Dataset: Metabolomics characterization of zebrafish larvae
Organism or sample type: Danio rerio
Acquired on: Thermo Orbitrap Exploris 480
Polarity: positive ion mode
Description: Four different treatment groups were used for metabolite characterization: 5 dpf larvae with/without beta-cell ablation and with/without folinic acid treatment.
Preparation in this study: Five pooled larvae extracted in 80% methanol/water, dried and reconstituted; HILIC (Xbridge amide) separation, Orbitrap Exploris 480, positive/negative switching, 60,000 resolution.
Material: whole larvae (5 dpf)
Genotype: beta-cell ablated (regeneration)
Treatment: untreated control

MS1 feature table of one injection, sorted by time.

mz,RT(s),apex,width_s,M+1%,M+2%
161.038,447,5.1e5,4,-,-
725.926,447,4.8e5,3,23,-
414.885,447,4.5e5,4,-,-
231.098,447,4.2e5,6,-,-
357.934,447,4.1e5,6,-,-
300.984,447,3.9e5,5,-,-
273.037,447,3.4e5,5,-,-
425.177,447,3.2e5,5,-,-
123.055,447,2.8e5,5,-,-
126.022,447,2.4e5,3,-,-
241.118,447,2.4e5,3,-,-
689.158,447,1.9e5,4,-,-
76.908,447,1.8e5,4,-,-
360.207,447,1.8e5,4,-,-
507.027,447,1.7e5,5,-,-
275.935,447,1.6e5,7,-,-
73.791,447,1.6e5,4,-,-
199.144,447,1.5e5,3,-,-
247.118,447,1.4e5,3,-,-
92.016,447,1.4e5,4,-,-
303.048,447,1.4e5,5,-,-
322.125,447,1.4e5,6,-,-
459.050,447,1.3e5,5,-,-
109.028,447,1.3e5,5,-,-
329.013,447,1.2e5,5,-,-
163.071,447,1.2e5,3,-,-
129.066,447,1.2e5,3,-,-
223.054,447,1.1e5,4,-,-
317.166,447,1.0e5,5,-,-
642.968,447,9.7e4,5,-,-
394.074,447,9.5e4,3,-,-
312.192,447,9.3e4,7,-,-
287.064,448,7.0e5,4,-,-
262.103,448,6.7e5,3,-,-
221.037,448,6.5e5,4,-,-
570.999,448,6.1e5,5,27,19
203.007,448,6.1e5,5,-,-
189.123,448,5.5e5,3,-,-
231.036,448,5.4e5,4,-,-
193.082,448,4.7e5,4,-,-
249.047,448,4.3e5,5,-,-
207.005,448,4.2e5,4,-,-
222.001,448,4.2e5,5,-,-
316.150,448,3.8e5,4,-,-
284.084,448,3.8e5,4,-,-
522.019,448,3.8e5,5,-,-
131.069,448,3.7e5,7,-,-
489.115,448,3.6e5,4,-,-
246.108,448,3.3e5,3,-,-
267.057,448,3.2e5,4,-,-
127.039,448,2.9e5,3,-,-
247.094,448,2.8e5,14,-,-
98.984,448,2.8e5,5,-,-
221.077,448,2.5e5,4,-,-
413.124,448,2.4e5,4,-,-
285.119,448,2.3e5,5,-,-
94.045,448,2.2e5,9,-,-
259.957,448,2.2e5,5,-,-
146.064,448,2.2e5,6,-,-
344.085,448,1.8e5,4,-,-
112.023,448,1.8e5,4,-,-
447.112,448,1.8e5,4,-,-
217.118,448,1.7e5,15,-,-
213.025,448,1.7e5,4,-,-
274.125,448,1.7e5,4,-,-
234.109,448,1.7e5,3,-,-
378.151,448,1.7e5,3,-,-
544.990,448,1.6e5,4,-,-
240.012,448,1.5e5,5,-,-
263.028,448,1.5e5,4,-,-
106.086,448,1.5e5,4,-,-
370.057,448,1.4e5,3,-,-
314.171,448,1.4e5,5,-,-
277.968,448,1.3e5,5,-,-
360.080,448,1.3e5,5,-,-
221.017,448,1.2e5,5,-,-
283.019,448,1.2e5,4,-,-
148.043,448,1.2e5,3,-,-
525.028,448,1.1e5,4,-,-
244.093,448,1.1e5,4,-,-
617.024,448,1.1e5,3,-,-
292.114,448,1.0e5,5,-,-
258.120,448,1.0e5,3,-,-
768.033,448,9.9e4,3,-,-
119.090,448,8.4e4,4,-,-
162.087,448,8.3e4,3,-,-
102.034,448,8.1e4,15,-,-
218.059,449,6.9e5,4,-,-
158.129,449,3.9e5,9,-,-
164.093,449,3.6e5,5,-,-
255.146,449,1.9e5,4,-,-
199.999,449,1.8e5,10,-,-
332.194,449,1.7e5,3,-,-
179.093,449,1.4e5,10,-,-
190.119,449,1.3e5,5,-,-
294.181,449,1.3e5,4,-,-
201.033,449,1.3e5,3,-,-
224.128,449,1.1e5,6,-,-
152.049,449,1.1e5,4,-,-
556.138,449,8.9e4,3,-,-
270.119,449,8.6e4,5,-,-
100.076,449,8.5e4,4,-,-
289.039,449,8.0e4,3,-,-
307.083,449,5.1e5,4,20,-
320.108,449,4.8e5,3,-,-
447.068,449,3.9e5,4,-,-
350.085,449,1.9e5,4,-,-
313.596,449,1.8e5,3,-,-
319.606,449,1.7e5,5,-,-
653.225,449,1.4e5,5,-,-
257.124,449,1.0e5,5,-,-
579.183,449,1.0e5,3,-,-
356.105,449,9.8e4,4,-,-
181.028,450,7.3e5,14,9,-
625.181,450,5.9e5,3,-,-
271.104,450,5.4e5,6,16,-
495.999,450,5.0e5,3,-,-
142.035,450,4.0e5,10,15,18
183.061,450,3.8e5,13,-,-
93.059,450,3.7e5,3,-,-
214.099,450,3.6e5,7,-,-
124.024,450,2.6e5,11,-,-
513.027,450,2.6e5,6,-,-
636.199,450,2.4e5,3,-,-
71.024,450,2.4e5,2,-,-
354.092,450,1.7e5,5,-,-
82.537,450,1.6e5,8,-,-
257.053,450,1.4e5,5,-,-
128.904,450,1.3e5,22,-,-
547.972,450,1.2e5,6,-,-
506.945,450,1.2e5,6,-,-
251.028,450,1.1e5,5,-,-
669.079,450,1.0e5,5,-,-
624.177,450,8.9e4,3,-,-
602.170,450,8.8e4,4,-,-
86.063,450,8.6e4,9,-,-
635.135,450,8.1e4,4,-,-
661.184,450,7.7e4,3,-,-
482.149,451,1.9e5,5,-,-
158.012,451,1.8e5,14,-,-
349.135,451,1.7e5,8,-,-
574.024,451,1.5e5,5,-,-
695.128,451,1.3e5,3,-,-
376.146,451,1.1e5,5,-,-
494.997,451,8.8e4,4,-,-
197.103,452,1.3e5,10,-,-
91.052,452,9.2e4,3,-,-
888.379,452,4.6e5,5,-,-
249.156,452,3.5e5,6,-,-
191.066,452,3.1e5,4,-,-
888.533,452,3.0e5,3,-,-
352.122,452,1.9e5,4,-,-
168.109,452,1.2e5,4,-,-
93.065,452,1.1e5,5,-,-
744.229,452,1.1e5,4,-,-
140.002,453,5.1e5,15,-,-
502.003,453,5.0e5,7,14,-
154.059,453,4.6e5,4,-,-
887.840,453,4.6e5,5,-,-
367.150,453,4.4e5,6,20,-
168.103,453,4.4e5,4,-,-
888.301,453,4.2e5,5,-,-
335.095,453,3.0e5,5,-,-
887.762,453,2.4e5,3,-,-
214.067,453,2.2e5,5,-,-
639.074,453,2.1e5,5,-,-
163.109,453,2.1e5,3,-,-
87.092,453,1.5e5,8,-,-
888.610,453,1.5e5,5,-,-
306.177,453,1.4e5,3,-,-
319.125,453,1.3e5,5,-,-
101.071,453,9.4e4,5,-,-
167.100,453,9.3e4,4,-,-
264.143,453,9.1e4,5,-,-
112.076,453,8.9e4,5,-,-
197.090,453,7.8e4,5,-,-
170.032,454,1.9e5,5,-,-
358.114,454,1.8e5,4,-,-
230.045,454,9.5e4,5,-,-
483.992,454,6.8e5,5,11,-
887.993,454,6.4e5,5,-,-
496.014,454,3.6e5,5,-,-
376.183,454,1.8e5,3,-,-
156.042,454,1.4e5,7,-,-
374.129,454,1.1e5,5,-,-
200.023,454,8.8e4,11,-,-
326.182,454,8.6e4,3,-,-
184.095,454,8.3e4,3,-,-
233.132,454,8.3e4,11,-,-
76.039,455,4.6e5,2,-,-
196.119,455,1.1e5,7,-,-
74.060,456,6.1e5,3,-,-
86.060,456,4.3e5,2,-,-
488.235,456,3.3e5,5,21,-
118.061,456,2.5e5,4,-,-
144.102,456,2.3e5,5,-,-
649.023,456,1.3e5,6,-,-
538.014,456,9.0e4,5,-,-
525.001,456,8.6e4,6,-,-
132.102,456,4.2e5,7,-,-
